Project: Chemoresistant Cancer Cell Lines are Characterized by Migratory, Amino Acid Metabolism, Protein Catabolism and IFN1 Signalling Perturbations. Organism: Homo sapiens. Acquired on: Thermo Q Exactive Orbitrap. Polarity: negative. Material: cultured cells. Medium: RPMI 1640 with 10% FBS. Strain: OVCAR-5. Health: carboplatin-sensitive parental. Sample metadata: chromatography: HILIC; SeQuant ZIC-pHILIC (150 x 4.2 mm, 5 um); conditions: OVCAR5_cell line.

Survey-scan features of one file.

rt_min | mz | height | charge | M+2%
15.04 | 258.848 | 2.1e7 | - | -
15.04 | 132.920 | 1.7e7 | - | -
15.04 | 150.886 | 1.5e7 | - | -
15.04 | 192.876 | 1.4e7 | - | -
15.04 | 134.917 | 1.2e7 | - | -
15.04 | 212.887 | 8.8e6 | - | -
15.04 | 208.845 | 8.7e6 | - | -
15.06 | 260.845 | 6.7e6 | - | -
15.09 | 92.928 | 4.9e7 | - | -
15.09 | 145.050 | 4.4e6 | - | -
15.10 | 422.770 | 5.8e6 | - | -
15.10 | 528.734 | 4.1e6 | - | -
15.15 | 202.886 | 4.1e6 | - | -
15.16 | 420.773 | 4.1e6 | - | -
15.16 | 424.767 | 3.0e6 | - | -
15.30 | 198.892 | 3.6e7 | - | -
15.30 | 306.853 | 1.0e7 | - | -
15.30 | 132.030 | 4.0e6 | - | -
15.31 | 89.024 | 4.9e6 | - | -
15.31 | 518.782 | 4.3e6 | - | -
15.31 | 574.743 | 3.2e6 | 1 | -
15.34 | 346.846 | 6.7e6 | - | -
15.36 | 402.807 | 5.7e6 | - | -
15.36 | 96.922 | 5.7e6 | - | -
15.37 | 364.812 | 6.9e6 | - | -
15.39 | 142.930 | 6.1e6 | - | -
15.39 | 160.941 | 4.7e6 | - | -
15.40 | 182.923 | 1.5e7 | - | -
15.42 | 94.925 | 3.2e7 | - | -
15.42 | 468.779 | 5.9e6 | 1 | 107
15.44 | 200.889 | 2.3e7 | - | -
15.44 | 140.933 | 1.8e7 | - | -
15.44 | 404.804 | 6.3e6 | - | -
15.44 | 462.763 | 3.7e6 | 1 | 58
15.45 | 240.882 | 1.5e7 | - | -
15.45 | 362.815 | 7.1e6 | - | -
15.45 | 296.843 | 6.6e6 | - | -
15.45 | 556.776 | 3.5e6 | - | -
15.47 | 238.885 | 2.3e7 | - | -
15.47 | 412.817 | 7.8e6 | 1 | -
15.47 | 298.840 | 6.5e6 | - | -
15.47 | 508.772 | 2.9e6 | - | -
15.48 | 576.740 | 3.6e6 | - | -
15.48 | 220.918 | 3.2e6 | - | -
15.50 | 304.856 | 1.6e7 | - | -
15.50 | 516.784 | 6.8e6 | 1 | -
15.50 | 388.838 | 3.0e6 | - | -
15.51 | 118.951 | 1.9e7 | - | -
15.51 | 158.944 | 1.4e7 | - | -
15.51 | 248.894 | 1.2e7 | - | -
15.51 | 410.820 | 1.2e7 | - | -
15.51 | 344.848 | 1.1e7 | - | -
15.51 | 450.813 | 4.5e6 | - | -
15.51 | 452.810 | 3.9e6 | - | -
15.51 | 510.768 | 3.2e6 | - | -
15.51 | 494.805 | 3.1e6 | 1 | 76
15.53 | 180.926 | 4.8e7 | - | -
15.53 | 246.898 | 3.7e7 | - | -
15.53 | 458.826 | 1.3e7 | 1 | 37
15.53 | 498.818 | 7.2e6 | - | -
15.53 | 120.949 | 7.2e6 | - | -
15.53 | 500.815 | 3.7e6 | 1 | -
15.53 | 381.841 | 3.5e6 | - | -
15.53 | 604.782 | 3.3e6 | - | -
15.53 | 622.748 | 3.3e6 | - | -
15.54 | 286.890 | 3.0e7 | 1 | 29
15.54 | 352.862 | 2.4e7 | 1 | 31
15.54 | 392.854 | 1.3e7 | 1 | 40
15.54 | 564.790 | 7.0e6 | 1 | 26
15.56 | 124.007 | 1.2e7 | - | -
15.56 | 436.844 | 6.1e6 | 1 | 29
15.56 | 652.786 | 4.8e6 | - | -
15.56 | 376.864 | 4.5e6 | - | -
15.56 | 330.880 | 4.4e6 | - | -
15.56 | 396.861 | 4.0e6 | 1 | -
15.56 | 414.862 | 3.5e6 | - | -
15.57 | 343.879 | 6.8e6 | - | -
15.57 | 758.753 | 2.9e6 | - | -
15.63 | 100.985 | 7.7e7 | - | -
15.63 | 223.798 | 9.6e6 | - | -
15.63 | 590.814 | 7.5e6 | - | -
15.63 | 368.383 | 6.6e6 | - | -
15.63 | 221.800 | 6.5e6 | - | -
15.65 | 420.878 | 4.7e6 | - | -
15.65 | 641.823 | 3.2e6 | - | -
15.66 | 718.759 | 1.6e7 | - | -
15.66 | 401.870 | 1.1e7 | - | -
15.66 | 685.776 | 9.5e6 | 1 | -
15.66 | 348.387 | 9.1e6 | - | -
15.66 | 401.369 | 7.7e6 | - | -
15.66 | 738.758 | 7.4e6 | - | -
15.66 | 271.937 | 5.8e6 | - | -
15.68 | 367.881 | 6.4e7 | - | -
15.68 | 612.795 | 5.1e7 | 1 | 4
15.68 | 440.859 | 4.2e7 | 1 | -
15.68 | 824.724 | 3.7e7 | 1 | -
15.68 | 205.966 | 6.8e6 | - | -
15.68 | 802.740 | 5.1e6 | - | -
15.68 | 674.795 | 4.1e6 | - | -
15.68 | 1098.652 | 3.8e6 | - | -
15.68 | 117.019 | 3.2e6 | - | -
15.68 | 507.834 | 3.2e6 | - | -
15.69 | 206.950 | 4.2e7 | - | -
15.69 | 312.914 | 4.0e7 | - | -
15.69 | 546.821 | 1.5e7 | - | -
15.69 | 495.840 | 4.1e6 | - | -
15.69 | 696.776 | 4.1e6 | - | -
15.69 | 189.942 | 3.9e6 | - | -
15.69 | 683.438 | 3.3e6 | - | -
15.69 | 877.706 | 3.2e6 | - | -
15.69 | 230.936 | 3.2e6 | - | -
15.71 | 100.985 | 7.9e7 | - | -
15.71 | 559.813 | 1.5e7 | - | -
15.71 | 908.706 | 7.2e6 | - | -
15.71 | 1036.652 | 5.4e6 | - | -
15.71 | 897.705 | 3.9e6 | - | -
15.71 | 246.942 | 3.2e6 | - | -
15.72 | 579.812 | 1.0e7 | - | -
15.72 | 145.983 | 6.4e6 | - | -
15.72 | 844.724 | 5.3e6 | - | -
15.72 | 178.815 | 3.8e6 | - | -
15.72 | 165.973 | 3.4e6 | - | -
15.74 | 473.859 | 7.4e6 | - | -
15.75 | 162.960 | 9.1e7 | - | -
15.75 | 347.885 | 8.7e7 | - | -
15.75 | 325.904 | 3.7e6 | - | -
15.75 | 311.930 | 3.4e6 | - | -
15.77 | 484.849 | 3.2e7 | - | -
15.77 | 389.876 | 1.4e7 | 1 | -
15.78 | 630.832 | 3.0e6 | - | -
15.80 | 643.796 | 3.5e6 | - | -
15.81 | 1014.670 | 8.0e6 | - | -
15.81 | 453.849 | 7.0e6 | - | -
15.81 | 368.883 | 4.1e6 | - | -
15.81 | 183.984 | 4.1e6 | - | -
15.81 | 402.870 | 3.4e6 | - | -
15.81 | 716.787 | 3.1e6 | - | -
15.83 | 294.903 | 1.5e8 | - | -
15.83 | 100.985 | 7.9e7 | 1 | -
15.83 | 462.868 | 1.1e7 | - | -
15.83 | 568.832 | 8.5e6 | - | -
15.83 | 524.868 | 3.4e6 | - | -
15.83 | 705.796 | 3.3e6 | - | -
15.84 | 400.867 | 1.8e8 | - | -
15.84 | 188.939 | 1.3e8 | - | -
15.84 | 334.896 | 1.2e8 | - | -
15.84 | 144.975 | 7.8e7 | - | -
15.84 | 184.968 | 4.7e7 | - | -
15.84 | 526.837 | 9.6e6 | - | -
15.84 | 314.900 | 9.0e6 | - | -
15.84 | 771.741 | 6.4e6 | - | -
15.84 | 601.804 | 4.5e6 | - | -
15.84 | 652.818 | 4.2e6 | - | -
15.84 | 295.405 | 3.4e6 | - | -
15.86 | 378.885 | 2.5e7 | - | -
15.86 | 930.688 | 1.6e7 | - | -
15.86 | 557.841 | 4.6e6 | - | -
15.86 | 736.797 | 3.9e6 | - | -
15.86 | 599.832 | 3.3e6 | - | -
15.86 | 707.768 | 3.0e6 | - | -
15.86 | 780.759 | 3.0e6 | - | -
15.87 | 665.777 | 1.1e7 | - | -
15.87 | 791.740 | 6.2e6 | - | -
15.89 | 506.831 | 4.6e7 | - | -
15.89 | 272.921 | 2.6e7 | - | -
15.89 | 440.886 | 1.6e7 | - | -
15.89 | 515.849 | 6.4e6 | - | -
15.89 | 621.814 | 6.2e6 | - | -
15.89 | 504.859 | 4.2e6 | - | -
15.89 | 758.778 | 3.5e6 | - | -
15.90 | 694.806 | 4.1e6 | - | -
15.93 | 166.957 | 4.6e7 | - | -
15.93 | 632.794 | 8.1e6 | - | -
15.93 | 654.787 | 6.6e6 | 1 | -
15.93 | 537.832 | 6.0e6 | - | -
15.93 | 250.939 | 4.2e6 | - | -
15.93 | 652.819 | 3.3e6 | - | -
15.95 | 140.978 | 1.4e7 | - | -
15.95 | 336.895 | 1.0e7 | - | -
15.95 | 229.935 | 5.4e6 | - | -
15.95 | 409.885 | 3.0e6 | - | -
15.96 | 295.906 | 6.3e6 | - | -
15.96 | 610.823 | 5.0e6 | - | -
15.96 | 683.816 | 3.3e6 | - | -
15.96 | 442.861 | 3.3e6 | - | -
15.96 | 100.001 | 2.9e6 | - | -
15.98 | 122.967 | 5.0e7 | - | -
15.98 | 663.805 | 4.1e6 | - | -
15.98 | 747.788 | 3.0e6 | 1 | -
15.99 | 228.931 | 1.8e8 | - | -
15.99 | 100.985 | 7.7e7 | - | -
15.99 | 356.903 | 1.7e7 | - | -
15.99 | 431.867 | 1.2e7 | - | -
15.99 | 335.899 | 5.4e6 | - | -
16.01 | 268.924 | 1.9e7 | - | -
16.02 | 228.955 | 4.4e6 | - | -
16.07 | 988.646 | 4.2e6 | - | -
16.07 | 630.783 | 3.3e6 | - | -
16.07 | 641.774 | 3.1e6 | - | -
16.08 | 96.969 | 2.8e7 | - | -
16.08 | 418.855 | 1.2e7 | 1 | -
16.08 | 429.846 | 6.0e6 | - | -
16.08 | 482.828 | 5.7e6 | - | -
16.08 | 471.837 | 5.4e6 | - | -
16.08 | 577.802 | 3.3e6 | - | -
16.08 | 460.847 | 3.3e6 | - | -
16.10 | 396.859 | 8.7e6 | - | -
16.10 | 394.852 | 6.1e6 | - | -
16.10 | 860.698 | 4.9e6 | 1 | -
16.10 | 555.812 | 4.2e6 | - | -
16.10 | 588.792 | 3.7e6 | - | -
16.10 | 290.897 | 3.2e6 | - | -
16.12 | 436.844 | 3.7e7 | 1 | -
16.12 | 376.864 | 1.8e7 | 1 | -
16.12 | 308.899 | 8.2e6 | - | -
16.12 | 476.836 | 6.8e6 | - | -
16.12 | 648.772 | 6.7e6 | - | -
16.12 | 312.892 | 3.7e6 | - | -
16.12 | 556.802 | 3.1e6 | - | -
16.12 | 491.847 | 2.9e6 | - | -
16.13 | 330.880 | 2.9e7 | 1 | 3
16.13 | 352.861 | 1.2e7 | 1 | -
16.13 | 670.753 | 1.1e7 | - | -
16.13 | 458.825 | 9.9e6 | - | -
16.13 | 542.808 | 7.5e6 | - | -
16.13 | 319.876 | 7.1e6 | - | -
16.13 | 392.880 | 5.8e6 | - | -
16.13 | 348.888 | 5.7e6 | - | -
16.13 | 489.826 | 5.5e6 | - | -
16.13 | 500.816 | 4.8e6 | - | -
16.13 | 202.934 | 4.7e6 | - | -
16.13 | 238.910 | 4.4e6 | - | -
16.13 | 513.829 | 4.0e6 | - | -
16.13 | 600.766 | 3.6e6 | - | -
16.13 | 454.832 | 3.5e6 | - | -
16.13 | 385.868 | 3.4e6 | - | -
16.15 | 224.916 | 4.8e7 | - | -
16.15 | 264.908 | 3.9e7 | - | -
16.15 | 158.944 | 3.6e7 | - | -
16.15 | 370.872 | 3.2e7 | 1 | 8
16.15 | 96.969 | 3.2e7 | - | -
16.15 | 323.882 | 1.7e7 | - | -
16.15 | 564.790 | 1.3e7 | - | -
16.15 | 472.819 | 1.0e7 | - | -
16.15 | 118.951 | 9.7e6 | - | -
16.15 | 520.826 | 9.5e6 | 1 | -
16.15 | 260.892 | 8.8e6 | - | -
16.15 | 300.884 | 8.6e6 | - | -
16.15 | 406.848 | 7.4e6 | - | -
16.15 | 366.856 | 7.4e6 | - | -
16.15 | 341.871 | 4.3e6 | - | -
16.15 | 383.862 | 3.7e6 | 1 | -
16.15 | 518.805 | 3.3e6 | - | -
16.15 | 388.838 | 3.3e6 | - | -
16.15 | 198.936 | 3.1e6 | - | -
16.15 | 465.823 | 2.9e6 | - | -
16.16 | 180.952 | 7.8e6 | - | -
16.16 | 447.835 | 6.3e6 | - | -
16.16 | 136.962 | 5.5e6 | - | -
16.16 | 405.843 | 5.3e6 | - | -
16.16 | 354.883 | 5.3e6 | - | -
16.16 | 414.862 | 5.2e6 | - | -
16.16 | 216.928 | 4.0e6 | - | -
16.16 | 494.802 | 3.1e6 | - | -
16.18 | 304.900 | 9.3e6 | - | -
16.18 | 365.873 | 6.0e6 | - | -
16.18 | 407.865 | 4.6e6 | - | -
16.19 | 449.842 | 5.7e6 | - | -
16.19 | 220.918 | 3.3e6 | - | -
16.45 | 100.985 | 6.1e7 | - | -
16.60 | 100.985 | 5.1e7 | - | -
16.60 | 133.014 | 3.5e7 | 1 | -
16.77 | 96.969 | 4.8e6 | - | -
16.83 | 114.901 | 1.2e7 | - | -
16.83 | 116.899 | 8.6e6 | - | -
16.93 | 136.863 | 1.1e7 | - | -
16.93 | 214.832 | 4.5e6 | - | -
16.93 | 96.969 | 4.2e6 | - | -
16.95 | 212.834 | 4.0e6 | - | -
17.18 | 96.969 | 4.5e6 | - | -
17.24 | 201.038 | 3.1e6 | 1 | -
17.25 | 263.038 | 3.6e6 | 1 | -
17.25 | 383.697 | 3.2e6 | - | -
17.27 | 179.056 | 4.4e7 | 1 | 1
17.28 | 294.764 | 1.8e7 | 1 | 62
17.28 | 223.798 | 1.6e7 | - | -
17.28 | 292.767 | 1.1e7 | 1 | -
17.28 | 221.800 | 1.1e7 | 1 | -
17.28 | 225.796 | 9.4e6 | - | -
17.28 | 312.731 | 5.2e6 | - | -
17.28 | 611.143 | 4.2e6 | 1 | 13
17.28 | 314.728 | 4.2e6 | 1 | 40
17.28 | 298.760 | 3.2e6 | - | -
17.44 | 96.969 | 4.1e6 | - | -
17.45 | 232.763 | 1.1e7 | - | -
17.45 | 234.761 | 8.6e6 | - | -
17.45 | 230.766 | 6.1e6 | - | -
17.59 | 236.759 | 3.2e6 | - | -
17.73 | 134.865 | 3.1e7 | - | -
17.73 | 132.868 | 2.7e7 | - | -
17.92 | 95.985 | 6.6e6 | - | -
17.97 | 220.887 | 6.0e6 | - | -
18.08 | 205.832 | 3.9e7 | - | -
18.08 | 203.834 | 3.2e7 | - | -
18.12 | 95.985 | 7.9e6 | - | -
18.23 | 254.872 | 4.3e6 | - | -
18.24 | 95.985 | 8.8e6 | - | -
18.24 | 162.947 | 4.6e6 | - | -
18.26 | 177.931 | 2.9e6 | - | -
18.27 | 400.815 | 3.2e6 | - | -
18.29 | 236.861 | 5.2e7 | - | -
18.29 | 636.685 | 3.3e6 | 1 | 62
18.30 | 336.817 | 1.9e7 | - | -
18.30 | 436.773 | 1.2e7 | - | -
18.30 | 398.817 | 9.8e6 | - | -
18.30 | 292.827 | 7.4e6 | - | -
18.30 | 536.729 | 5.6e6 | - | -
18.30 | 338.815 | 5.5e6 | - | -
18.30 | 498.773 | 4.4e6 | - | -
18.30 | 200.903 | 3.4e6 | - | -
18.30 | 360.861 | 3.3e6 | 1 | 26
18.32 | 160.949 | 5.7e7 | 1 | -
18.32 | 116.959 | 4.8e7 | 1 | -
18.32 | 198.905 | 2.3e7 | - | -
18.32 | 298.861 | 1.3e7 | 1 | -
18.32 | 260.905 | 1.1e7 | 1 | 15
18.32 | 374.772 | 7.5e6 | - | -
18.32 | 438.771 | 4.5e6 | 1 | -
18.32 | 376.770 | 2.9e6 | - | -
18.33 | 139.975 | 1.7e7 | 1 | 9
18.33 | 154.915 | 1.1e7 | - | -
18.33 | 95.985 | 8.6e6 | - | -
18.33 | 216.915 | 6.2e6 | - | -
18.36 | 207.830 | 1.6e7 | - | -
18.36 | 118.957 | 3.9e6 | - | -
18.36 | 300.859 | 3.0e6 | - | -
18.41 | 238.859 | 1.1e7 | - | -
18.71 | 173.009 | 4.0e6 | 1 | -
18.73 | 96.960 | 6.7e6 | - | -
18.79 | 191.019 | 1.8e7 | 1 | 2
18.79 | 96.960 | 6.6e6 | - | -
18.79 | 272.827 | 3.3e6 | - | -
18.80 | 134.916 | 7.0e6 | - | -
18.80 | 190.882 | 4.1e6 | - | -
19.26 | 95.985 | 4.2e6 | - | -
19.82 | 89.024 | 2.9e6 | - | -
19.96 | 234.761 | 7.3e6 | - | -
19.98 | 230.766 | 5.4e6 | - | -
20.10 | 232.763 | 9.8e6 | - | -
20.21 | 320.062 | 8.4e6 | 1 | 2
20.85 | 89.024 | 3.0e6 | - | -
21.07 | 89.024 | 3.0e6 | - | -
21.61 | 89.024 | 3.0e6 | - | -
21.91 | 89.024 | 3.0e6 | 1 | -
22.10 | 96.969 | 2.9e6 | - | -
22.42 | 96.969 | 2.9e6 | - | -
23.23 | 173.104 | 2.5e7 | 1 | 1
23.25 | 89.024 | 3.0e6 | 1 | -
23.31 | 201.149 | 3.2e6 | - | -
23.58 | 89.024 | 2.9e6 | 1 | -
26.98 | 134.865 | 6.1e6 | - | -
26.99 | 170.833 | 6.0e6 | - | -
26.99 | 223.798 | 6.0e6 | 1 | 58
26.99 | 172.830 | 4.7e6 | - | -
26.99 | 168.836 | 3.8e6 | - | -
27.01 | 214.832 | 1.1e7 | - | -
27.01 | 212.834 | 8.8e6 | 1 | -
27.01 | 123.902 | 8.1e6 | 1 | 68
27.01 | 312.731 | 5.2e6 | 1 | 76
27.01 | 221.800 | 4.0e6 | - | -
27.01 | 216.830 | 4.0e6 | 1 | 16
27.01 | 172.958 | 3.4e6 | - | -
27.05 | 303.765 | 4.6e6 | 1 | 60
27.08 | 94.980 | 3.0e7 | - | -
27.08 | 96.969 | 1.4e7 | - | -
27.08 | 174.947 | 3.0e6 | - | -
27.21 | 166.054 | 1.2e7 | 1 | 5
27.25 | 114.936 | 3.0e7 | - | -
27.25 | 116.934 | 1.5e7 | 1 | -
27.25 | 203.869 | 1.5e7 | 1 | 91
27.25 | 294.799 | 5.3e6 | - | -
27.25 | 292.801 | 4.0e6 | - | -
27.25 | 207.865 | 3.1e6 | - | -
27.25 | 549.305 | 3.0e6 | - | -
27.30 | 199.170 | 1.9e7 | 1 | -
27.37 | 283.264 | 8.3e6 | 1 | -
27.39 | 513.328 | 4.9e7 | 1 | 9
27.39 | 451.328 | 4.4e7 | 1 | -
27.39 | 739.496 | 3.1e7 | 1 | 11
27.39 | 677.495 | 1.7e7 | 1 | 10
27.45 | 225.160 | 5.5e7 | 1 | -
27.47 | 487.305 | 3.1e6 | 1 | 31
27.50 | 256.236 | 6.3e6 | - | -
27.53 | 227.201 | 4.8e7 | 1 | 1
27.54 | 255.233 | 3.5e7 | - | -
27.54 | 241.217 | 5.1e6 | 1 | -
27.54 | 105.936 | 3.2e6 | - | -
27.56 | 265.147 | 5.3e6 | - | -
27.77 | 134.865 | 4.1e6 | - | -
27.81 | 132.868 | 4.1e6 | - | -
